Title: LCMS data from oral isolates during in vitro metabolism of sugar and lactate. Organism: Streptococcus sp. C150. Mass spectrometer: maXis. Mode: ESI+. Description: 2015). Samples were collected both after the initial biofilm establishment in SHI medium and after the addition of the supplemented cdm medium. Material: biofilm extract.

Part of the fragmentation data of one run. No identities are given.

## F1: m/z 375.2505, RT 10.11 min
|m/e|rel. int.|
|---:|---:|
|131.0004|756|
|136.1062|1188|
|155.0841|972|
|161.0161|950|
|175.9173|1123|
|214.0905|907|
|222.9038|1382|
|241.1624|864|
|247.9283|648|
|250.9457|821|
|265.2653|864|
|288.9238|778|
|292.9430|799|
|295.1852|929|
|300.8989|1252|
|303.1124|972|
|304.9203|799|
|307.8814|1144|
|308.9894|670|
|310.9095|691|
|313.1041|821|
|323.2271|907|
|324.0972|1274|
|326.8654|1210|
|329.9274|1058|
|329.9708|648|
|332.2160|2593|
|332.6623|1512|
|333.2397|842|
|334.0831|756|
|335.1716|1015|
|343.1617|778|
|352.6945|1102|
|353.9477|1015|
|366.9754|756|
|375.2508|10000|

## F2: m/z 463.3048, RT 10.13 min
|m/e|rel. int.|
|---:|---:|
|171.0601|1235|
|176.8954|505|
|177.0331|491|
|184.1064|770|
|186.0883|704|
|192.8905|584|
|192.9541|491|
|216.1836|584|
|231.1136|863|
|240.9431|731|
|245.1939|491|
|248.9227|717|
|302.0704|558|
|307.2986|598|
|308.9475|624|
|323.8966|823|
|339.9324|850|
|349.1937|505|
|367.1319|611|
|372.1481|690|
|375.1758|505|
|375.2914|611|
|377.1862|797|
|378.1925|544|
|378.2621|784|
|386.2074|531|
|387.4364|598|
|403.0005|743|
|406.2231|598|
|412.1652|558|
|413.3459|731|
|424.1952|757|
|443.2097|598|
|447.8389|491|
|461.2167|558|
|463.3027|10000|

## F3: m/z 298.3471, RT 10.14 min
|m/e|rel. int.|
|---:|---:|
|117.9575|1214|
|121.0665|1232|
|133.0953|857|
|135.1143|982|
|139.0498|1357|
|158.9344|822|
|180.9952|714|
|183.1341|1232|
|184.9471|1107|
|189.1305|1250|
|201.9953|964|
|212.0947|928|
|215.0614|804|
|220.2229|1143|
|229.0759|893|
|229.1120|928|
|239.2255|1322|
|240.1498|714|
|240.9122|554|
|257.2459|1589|
|258.2827|1447|
|265.2589|643|
|267.2138|518|
|269.9372|696|
|271.1877|428|
|272.8453|446|
|281.0756|768|
|290.0989|893|
|296.3319|732|
|298.3462|10000|

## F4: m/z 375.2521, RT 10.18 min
|m/e|rel. int.|
|---:|---:|
|99.9913|1121|
|174.8947|862|
|180.9688|618|
|203.9091|402|
|206.9241|891|
|212.8897|675|
|220.9087|819|
|230.9503|517|
|236.9255|661|
|245.0725|747|
|249.1175|546|
|249.9128|474|
|251.9210|690|
|257.1440|934|
|293.8943|704|
|294.1059|374|
|295.7635|503|
|309.1715|589|
|312.9202|589|
|321.1161|747|
|326.9700|776|
|328.9378|503|
|329.2307|646|
|330.8826|517|
|333.2501|359|
|333.9124|704|
|352.6685|618|
|353.9966|560|
|355.6873|733|
|367.9179|503|
|372.7820|747|
|373.2233|747|
|375.2502|10000|

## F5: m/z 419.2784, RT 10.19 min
|m/e|rel. int.|
|---:|---:|
|130.0705|571|
|139.0122|401|
|181.0461|252|
|182.0839|334|
|182.1027|445|
|184.0766|312|
|196.9136|245|
|214.9155|260|
|247.1643|415|
|249.0703|378|
|261.1680|282|
|285.1038|304|
|293.1399|556|
|294.1399|415|
|298.2776|260|
|304.6772|371|
|321.2016|467|
|327.2308|312|
|333.1671|415|
|336.1562|289|
|337.8770|445|
|339.2209|275|
|343.2281|260|
|366.9142|371|
|375.0948|349|
|377.1521|363|
|377.1869|267|
|393.3268|482|
|394.2075|275|
|396.9387|282|
|417.7721|260|
|419.2768|10000|

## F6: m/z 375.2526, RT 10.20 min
|m/e|rel. int.|
|---:|---:|
|138.9489|420|
|157.0682|789|
|159.0424|483|
|184.0739|573|
|217.0712|496|
|234.9751|623|
|244.1200|699|
|244.9291|776|
|247.9440|560|
|249.0891|687|
|249.1237|954|
|265.1260|598|
|266.9048|764|
|284.9627|458|
|287.2383|394|
|289.1404|662|
|290.9368|407|
|291.0454|674|
|307.9059|496|
|311.9808|967|
|316.1992|509|
|328.2523|585|
|328.8727|585|
|329.0677|394|
|333.1817|547|
|333.9013|547|
|335.8680|573|
|337.1641|751|
|344.1761|712|
|353.8621|547|
|354.1088|751|
|355.2669|496|
|360.7157|407|
|371.8833|458|
|373.2381|496|
|375.2508|10000|

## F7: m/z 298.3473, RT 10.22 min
|m/e|rel. int.|
|---:|---:|
|107.0862|1174|
|109.1057|1736|
|124.9869|1247|
|135.1119|953|
|137.0947|1223|
|143.0918|758|
|151.0021|1296|
|159.1126|1223|
|171.0965|1125|
|173.0623|1125|
|187.0179|856|
|196.1184|1296|
|199.1120|1100|
|202.0235|660|
|225.1289|978|
|230.1011|1565|
|243.1786|1418|
|244.0857|953|
|252.0630|1002|
|254.2892|1467|
|257.2490|1174|
|258.2557|1247|
|259.0591|1223|
|259.2834|953|
|262.2314|1027|
|263.1755|1100|
|268.2949|1443|
|273.1277|1516|
|275.2635|1100|
|275.8978|1809|
|277.1455|831|
|279.2234|1663|
|282.2070|538|
|283.0341|880|
|283.2049|1198|
|298.3476|10000|

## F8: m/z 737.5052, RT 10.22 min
|m/e|rel. int.|
|---:|---:|
|135.0009|894|
|158.9695|1014|
|159.0323|807|
|269.1300|790|
|270.3296|1134|
|365.1363|670|
|387.9458|1083|
|392.3091|721|
|415.9394|619|
|435.8542|670|
|455.9914|807|
|461.8579|756|
|470.7668|636|
|479.8044|739|
|495.4005|807|
|508.2984|773|
|514.3422|756|
|564.2859|636|
|580.8820|773|
|581.1554|687|
|584.3599|1237|
|602.0566|945|
|644.0154|619|
|651.3765|687|
|653.0436|687|
|653.9849|619|
|659.1711|636|
|661.7489|876|
|675.8096|619|
|684.6388|1014|
|689.0775|790|
|692.3256|790|
|698.7920|807|
|715.2281|653|
|719.0388|842|
|737.4971|10000|

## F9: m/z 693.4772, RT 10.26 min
|m/e|rel. int.|
|---:|---:|
|107.9633|614|
|146.0807|684|
|184.0733|2720|
|222.8890|627|
|290.8859|823|
|327.2249|725|
|337.2006|656|
|390.2856|516|
|392.2579|725|
|392.3122|920|
|413.9084|753|
|415.7731|670|
|430.1389|502|
|465.9087|698|
|492.8966|530|
|506.3037|698|
|510.4590|739|
|526.7472|711|
|539.7853|795|
|560.9580|614|
|572.8707|544|
|597.0959|641|
|601.8029|502|
|607.2344|837|
|622.0460|795|
|630.1581|753|
|631.2227|544|
|634.5923|906|
|653.2523|544|
|669.4965|572|
|671.7183|641|
|674.9615|558|
|690.5098|614|
|691.4148|516|
|691.5327|1925|
|693.4734|10000|

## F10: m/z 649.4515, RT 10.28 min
|m/e|rel. int.|
|---:|---:|
|146.0903|824|
|184.0685|950|
|250.9426|601|
|307.9618|698|
|327.2303|2179|
|328.2310|1425|
|329.2523|754|
|343.2612|698|
|345.2331|712|
|346.2025|810|
|346.2612|740|
|351.3017|796|
|359.9034|866|
|402.8246|573|
|429.9407|838|
|440.8455|768|
|450.0358|894|
|457.4205|698|
|528.1046|684|
|531.1045|726|
|545.2784|894|
|558.8576|1061|
|562.8969|964|
|573.8141|587|
|580.9011|978|
|589.1663|782|
|614.1590|712|
|616.1581|587|
|618.8782|587|
|626.3718|684|
|630.3629|824|
|630.7977|754|
|646.0166|754|
|646.3324|643|
|647.4531|754|
|649.4486|10000|

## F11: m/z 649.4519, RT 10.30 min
|m/e|rel. int.|
|---:|---:|
|138.1360|949|
|240.2299|644|
|261.9693|542|
|271.2283|723|
|300.2709|554|
|310.1834|779|
|322.2081|701|
|326.2216|621|
|327.2310|1051|
|329.2408|531|
|331.2372|508|
|343.2248|768|
|344.2168|587|
|345.2420|1062|
|353.2066|554|
|355.1880|621|
|362.9036|520|
|374.8249|508|
|375.2257|520|
|377.2988|554|
|410.1151|678|
|413.2729|723|
|477.0923|520|
|477.3358|712|
|491.2409|701|
|495.1082|565|
|505.2205|554|
|509.3668|599|
|546.7804|508|
|606.8124|610|
|608.5295|678|
|630.6027|610|
|644.8608|520|
|646.0389|610|
|647.4661|508|
|649.4499|10000|

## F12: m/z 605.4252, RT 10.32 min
|m/e|rel. int.|
|---:|---:|
|156.0796|547|
|222.0222|571|
|229.7540|659|
|272.0470|807|
|293.0316|733|
|297.2369|845|
|298.2466|522|
|309.1469|522|
|315.1984|559|
|327.2298|1677|
|328.2306|571|
|357.2164|522|
|366.8882|609|
|385.1715|522|
|387.9889|782|
|405.9383|559|
|419.1602|547|
|422.9541|509|
|450.2892|720|
|472.8289|609|
|498.9417|596|
|501.8043|621|
|504.8717|782|
|521.8984|609|
|539.2767|807|
|541.8773|745|
|554.0175|534|
|560.5480|782|
|566.1360|559|
|568.0744|547|
|583.7539|609|
|586.1172|534|
|588.1909|547|
|602.8627|609|
|603.7475|621|
|605.4210|10000|

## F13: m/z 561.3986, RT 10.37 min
|m/e|rel. int.|
|---:|---:|
|135.0032|727|
|169.0978|608|
|193.0784|490|
|217.0036|920|
|247.1955|638|
|270.3132|579|
|287.3057|771|
|306.1936|698|
|306.9323|816|
|308.1259|608|
|311.2078|564|
|316.8860|698|
|327.8917|623|
|340.8944|623|
|341.9056|653|
|348.8738|534|
|350.9325|920|
|353.2404|757|
|356.8474|712|
|365.1277|727|
|385.8632|519|
|420.9019|712|
|424.6584|608|
|453.8609|875|
|459.1118|905|
|490.7691|712|
|504.2056|579|
|509.8835|564|
|516.8095|490|
|517.9911|698|
|518.7251|757|
|522.1893|668|
|525.8203|712|
|537.8311|698|
|559.5259|608|
|561.3956|10000|

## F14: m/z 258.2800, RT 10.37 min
|m/e|rel. int.|
|---:|---:|
|103.0775|1350|
|131.0825|1057|
|132.0824|1057|
|145.1177|920|
|151.1488|939|
|171.0340|881|
|173.1330|704|
|174.1033|1076|
|194.9746|1233|
|200.9585|842|
|208.1367|1331|
|215.1343|1174|
|215.1956|842|
|221.9065|1037|
|223.0434|1272|
|233.1633|1233|
|237.1215|959|
|240.2670|763|
|246.0016|1252|
|256.2574|724|
|258.2796|10000|

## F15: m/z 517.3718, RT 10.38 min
|m/e|rel. int.|
|---:|---:|
|139.0756|886|
|143.0204|438|
|160.9202|531|
|174.9025|573|
|177.1151|458|
|184.0685|542|
|193.1586|458|
|194.0170|500|
|198.9632|573|
|253.0466|542|
|272.8781|542|
|275.3163|490|
|277.9213|448|
|329.2084|1156|
|340.7988|667|
|341.1406|479|
|348.7140|542|
|352.9187|479|
|379.1644|469|
|390.1951|698|
|397.1329|552|
|399.2138|469|
|416.4062|458|
|429.4415|448|
|449.2255|615|
|454.8065|854|
|455.1164|625|
|456.1614|552|
|465.5177|646|
|467.6672|573|
|476.3189|687|
|489.8128|709|
|495.3518|635|
|499.2885|458|
|508.1099|562|
|517.3696|10000|

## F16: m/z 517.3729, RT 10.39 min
|m/e|rel. int.|
|---:|---:|
|141.0801|340|
|168.9323|348|
|177.1204|318|
|189.9277|446|
|223.9807|469|
|244.9695|333|
|251.2295|408|
|278.1801|348|
|278.9740|393|
|295.9516|431|
|305.8419|257|
|323.1913|393|
|325.2174|439|
|330.8571|416|
|335.0259|318|
|339.0779|227|
|339.4188|325|
|342.0860|197|
|346.2507|424|
|366.0077|461|
|385.1715|257|
|415.1685|393|
|418.1259|204|
|428.9096|242|
|438.1419|310|
|451.2187|318|
|456.2039|386|
|474.1843|310|
|479.1725|325|
|479.3032|371|
|494.1344|204|
|494.7938|242|
|497.1340|325|
|500.9575|522|
|515.3627|265|
|517.3683|10000|

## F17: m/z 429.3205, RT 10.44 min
|m/e|rel. int.|
|---:|---:|
|147.0324|802|
|150.0547|629|
|151.1342|912|
|160.0730|802|
|184.0739|786|
|186.8955|959|
|254.8798|613|
|260.0434|739|
|260.9203|598|
|264.2646|818|
|288.2105|1006|
|295.1924|723|
|298.9172|566|
|311.2918|660|
|313.2123|660|
|320.8949|770|
|321.2301|676|
|345.1887|833|
|350.3847|566|
|361.8466|802|
|365.1668|770|
|371.1850|566|
|385.1754|1053|
|389.1933|598|
|405.4813|881|
|407.2094|865|
|408.2150|770|
|411.7410|1038|
|413.2568|598|
|425.1631|818|
|427.1433|598|
|427.3202|613|
|427.3918|802|
|427.7482|944|
|427.8181|707|
|429.3163|10000|

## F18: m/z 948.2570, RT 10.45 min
|m/e|rel. int.|
|---:|---:|
|184.0712|446|
|323.1976|789|
|325.2132|488|
|326.2118|506|
|327.2285|10000|
|327.3262|403|
|328.2351|3333|
|329.1976|497|
|329.2459|857|
|330.2456|437|
|330.4084|497|
|345.2293|411|
|413.9165|446|
|450.8975|574|
|516.9272|471|
|551.0049|420|
|644.0046|1722|
|680.7440|446|
|713.9885|463|
|826.6625|420|
|875.0853|403|
|903.3094|411|

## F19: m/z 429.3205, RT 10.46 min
|m/e|rel. int.|
|---:|---:|
|115.0041|473|
|128.9539|425|
|145.9893|652|
|182.0571|435|
|200.9867|388|
|218.1486|482|
|222.9157|454|
|254.2131|576|
|257.2237|558|
|267.8908|369|
|294.1535|416|
|295.8832|662|
|311.2915|4595|
|313.1982|510|
|316.1248|406|
|317.1093|529|
|328.2342|501|
|335.9190|444|
|339.2246|416|
|357.2127|652|
|379.2032|454|
|383.9734|567|
|388.1732|388|
|389.1987|558|
|390.2109|397|
|400.2763|425|
|402.2058|388|
|405.1848|416|
|405.9223|378|
|408.9834|444|
|417.8208|501|
|421.2082|614|
|427.1516|510|
|427.2905|529|
|427.3408|576|
|429.3163|10000|

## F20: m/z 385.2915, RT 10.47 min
|m/e|rel. int.|
|---:|---:|
|133.9692|1035|
|197.9651|776|
|214.9126|733|
|226.1603|1638|
|226.9451|1444|
|243.1693|1229|
|255.9294|1444|
|257.1280|1185|
|269.9567|819|
|275.0852|948|
|298.8656|1013|
|312.9095|948|
|313.1912|884|
|322.8623|862|
|325.2124|733|
|326.2086|646|
|326.8655|927|
|327.2312|8384|
|328.2373|3232|
|331.0020|1078|
|333.2470|1315|
|339.2241|884|
|339.8773|884|
|341.0120|1315|
|342.1964|948|
|343.2318|733|
|344.2243|905|
|345.2442|991|
|356.9645|970|
|360.1866|840|
|360.2471|1099|
|363.1843|819|
|365.1051|1207|
|383.1822|905|
|383.2289|1272|
|385.2909|10000|

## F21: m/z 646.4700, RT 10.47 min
|m/e|rel. int.|
|---:|---:|
|107.9654|941|
|162.0988|787|
|171.0444|741|
|174.0403|1080|
|210.1341|833|
|271.2349|957|
|276.2682|725|
|301.0060|787|
|309.1644|911|
|309.2379|988|
|315.2444|818|
|322.2154|972|
|325.2708|818|
|326.2217|787|
|327.2299|1482|
|328.2329|1420|
|331.1106|880|
|336.1671|864|
|340.1966|1049|
|341.2018|1343|
|341.2693|1127|
|343.2170|880|
|345.2368|710|
|361.2185|818|
|363.3132|895|
|397.0265|710|
|398.0973|771|
|451.9166|803|
|480.0007|756|
|565.1894|787|
|584.6679|926|
|586.8884|849|
|587.3032|833|
|617.7549|818|
|633.0090|741|
|644.0107|10000|

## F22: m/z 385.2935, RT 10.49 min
|m/e|rel. int.|
|---:|---:|
|114.9999|384|
|137.1414|659|
|161.9342|501|
|184.0874|443|
|225.1528|452|
|250.9269|443|
|260.2265|501|
|261.8986|393|
|268.2135|462|
|275.2305|462|
|276.2418|374|
|276.8739|472|
|281.8803|531|
|305.0977|541|
|308.3566|610|
|314.2064|610|
|320.9556|452|
|325.2125|472|
|327.2270|1554|
|327.2975|570|
|332.3902|413|
|335.2118|384|
|338.0414|629|
|339.2209|541|
|340.3656|492|
|340.9128|433|
|342.9074|462|
|347.2143|384|
|359.1714|590|
|361.0219|600|
|365.1707|472|
|367.1166|600|
|381.2795|384|
|383.2368|472|
|383.2757|551|
|385.2920|10000|

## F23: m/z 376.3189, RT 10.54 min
|m/e|rel. int.|
|---:|---:|
|95.0837|1621|
|123.1117|1296|
|139.8748|1396|
|164.9569|1272|
|181.0703|1471|
|191.9491|1421|
|196.1130|1447|
|211.8862|1346|
|221.0832|1047|
|221.9185|1346|
|232.9903|1122|
|273.8950|1097|
|282.9573|1197|
|285.1140|1721|
|314.8488|773|
|314.9619|1296|
|315.2303|948|
|319.1683|698|
|329.1075|1097|
|332.2379|773|
|333.2108|848|
|333.8360|972|
|333.9669|1471|
|335.1900|698|
|336.9193|972|
|342.1671|1272|
|355.9426|1421|
|367.2387|773|
|372.8435|598|
|376.3184|10000|

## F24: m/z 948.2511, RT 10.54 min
|m/e|rel. int.|
|---:|---:|
|123.9389|808|
|325.2174|1483|
|327.0995|649|
|327.2270|10000|
|328.2355|3152|
|329.2439|1709|
|329.6962|517|
|330.2520|583|
|330.3036|530|
|345.2430|596|
|346.2434|490|
|347.2552|596|
|495.5869|636|
|509.8973|742|
|513.9409|583|
|563.4923|503|
|588.3070|848|
|592.8339|556|
|644.0068|2357|
|644.1084|1166|
|644.8359|980|
|645.0381|702|
|646.0192|821|
|648.1606|530|
|704.9459|688|
|706.7908|543|
|760.9873|583|
|769.8245|583|
|777.3525|688|
|802.4269|517|
|804.0570|583|
|867.8535|676|
|878.0260|517|
|878.6571|530|
|891.0775|556|
|944.9557|676|

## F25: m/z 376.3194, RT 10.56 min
|m/e|rel. int.|
|---:|---:|
|133.0999|823|
|182.0812|721|
|184.9417|967|
|230.9442|721|
|245.0755|678|
|264.8312|649|
|271.1516|390|
|289.1713|548|
|293.9420|390|
|313.1982|693|
|316.2310|620|
|320.1752|519|
|323.2308|793|
|328.9666|866|
|329.2446|606|
|330.1154|447|
|331.2176|534|
|332.0238|721|
|334.8766|390|
|336.9046|548|
|337.1677|592|
|337.2225|678|
|341.2510|793|
|353.0759|606|
|372.3440|491|
|374.1511|750|
|374.3128|750|
|376.3161|10000|

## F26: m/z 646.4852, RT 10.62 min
|m/e|rel. int.|
|---:|---:|
|123.1160|1116|
|133.0838|1155|
|187.1541|842|
|214.8746|803|
|271.2281|1017|
|272.2341|1350|
|299.2407|861|
|313.2123|1174|
|314.2134|881|
|316.2278|1135|
|325.2757|978|
|326.2757|998|
|327.2289|7124|
|328.2395|783|
|329.2337|1037|
|336.3241|939|
|338.8288|1350|
|341.1885|763|
|344.2206|1096|
|346.2396|1076|
|376.2552|978|
|376.3138|920|
|395.8372|842|
|444.9963|1428|
|488.9368|959|
|502.9061|939|
|505.4597|2524|
|512.1691|861|
|528.2053|1037|
|556.8271|881|
|589.7849|939|
|590.8293|763|
|601.5539|881|
|603.7867|842|
|643.4477|861|
|644.0094|10000|

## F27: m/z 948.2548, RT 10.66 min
|m/e|rel. int.|
|---:|---:|
|134.9986|537|
|243.9490|630|
|298.9069|525|
|325.2147|2544|
|326.2140|1074|
|327.2272|10000|
|328.2303|1307|
|329.2381|1120|
|337.1093|572|
|345.2257|513|
|346.2545|513|
|349.0041|479|
|357.0849|525|
|441.9160|735|
|465.6596|712|
|482.8828|455|
|584.2446|443|
|609.7578|443|
|622.0262|432|
|624.0233|432|
|644.0191|688|
|644.9960|864|
|653.8477|537|
|701.7678|560|
|702.7805|479|
|757.3351|759|
|796.8046|479|
|808.8155|572|
|863.7716|513|
|895.8660|525|

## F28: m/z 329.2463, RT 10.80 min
|m/e|rel. int.|
|---:|---:|
|130.0614|502|
|168.9427|268|
|171.0106|460|
|174.9816|343|
|185.1285|845|
|190.9440|418|
|201.1589|293|
|219.8982|285|
|226.9152|343|
|231.0319|678|
|249.8908|418|
|262.9141|293|
|266.9243|410|
|267.1194|301|
|271.2377|427|
|271.2991|552|
|283.1883|259|
|285.0434|494|
|286.3126|1188|
|286.9045|368|
|287.3058|301|
|314.1394|385|
|327.2305|4905|
|329.2430|10000|

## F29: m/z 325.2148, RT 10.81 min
|m/e|rel. int.|
|---:|---:|
|97.0637|2539|
|109.0974|2024|
|175.0500|1865|
|241.8460|1746|
|254.1052|1984|
|266.0536|1666|
|270.9583|2142|
|273.0492|1627|
|273.2531|1508|
|282.2245|1666|
|284.2979|2024|
|286.3089|3333|
|295.1545|1270|
|297.9305|1666|
|300.9128|1508|
|302.9047|1270|
|302.9508|2698|
|307.1975|1548|
|307.2568|2024|
|308.2707|2581|
|315.9020|1349|
|323.2594|1746|
|325.2128|10000|

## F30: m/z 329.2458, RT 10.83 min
|m/e|rel. int.|
|---:|---:|
|179.9339|815|
|205.0874|726|
|219.8864|790|
|221.9571|484|
|246.8923|637|
|247.9034|433|
|248.8883|675|
|259.0881|701|
|261.1263|675|
|262.9174|370|
|268.2331|522|
|269.2282|370|
|271.2075|421|
|271.2402|395|
|279.2136|484|
|284.7008|701|
|286.3100|2217|
|287.2418|561|
|287.3171|382|
|289.2556|484|
|289.3166|803|
|290.9573|815|
|309.1471|484|
|314.1995|471|
|320.2074|331|
|327.1896|548|
|327.2275|6826|
|329.2447|10000|
